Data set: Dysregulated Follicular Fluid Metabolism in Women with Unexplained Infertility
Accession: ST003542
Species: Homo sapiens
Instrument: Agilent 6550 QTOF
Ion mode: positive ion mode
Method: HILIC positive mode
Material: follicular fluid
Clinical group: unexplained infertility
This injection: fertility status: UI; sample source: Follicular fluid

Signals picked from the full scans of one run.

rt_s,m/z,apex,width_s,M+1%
1014,758.563,3.5e3,17,-
1014,509.499,2.8e3,33,-
1014,424.818,2.1e3,40,-
1014,105.952,2.1e3,55,-
1014,334.140,1.9e3,45,-
1014,278.878,1.7e3,32,-
1014,259.108,1.6e3,44,-
1014,210.133,1.5e3,33,-
1018,778.546,9.6e3,17,59
1018,415.140,8.6e3,61,37
1018,337.006,5.9e3,65,-
1018,685.430,5.8e3,16,49
1018,282.276,5.0e3,303,-
1018,665.577,4.5e3,21,-
1018,680.475,3.8e3,17,-
1018,146.978,3.5e3,66,-
1018,299.146,3.4e3,407,-
1018,353.933,2.8e3,33,-
1018,349.211,2.7e3,396,-
1018,746.562,2.7e3,16,-
1018,344.210,2.6e3,40,-
1018,600.795,2.3e3,33,-
1018,438.954,2.1e3,33,-
1018,760.577,2.1e3,16,-
1018,346.907,2.0e3,20,-
1018,337.211,1.7e3,500,-
1018,558.911,1.5e3,24,-
1018,469.246,1.4e3,37,-
1018,110.035,1.4e3,16,-
1023,680.661,9.7e3,19,43
1023,786.594,6.7e3,24,55
1023,774.594,6.0e3,24,47
1023,372.240,5.0e3,44,32
1023,800.610,4.2e3,19,53
1023,313.035,3.6e3,144,-
1023,546.483,2.7e3,32,-
1023,325.176,2.2e3,450,-
1023,721.639,2.1e3,19,-
1023,581.565,1.7e3,16,-
1023,510.256,1.6e3,40,-
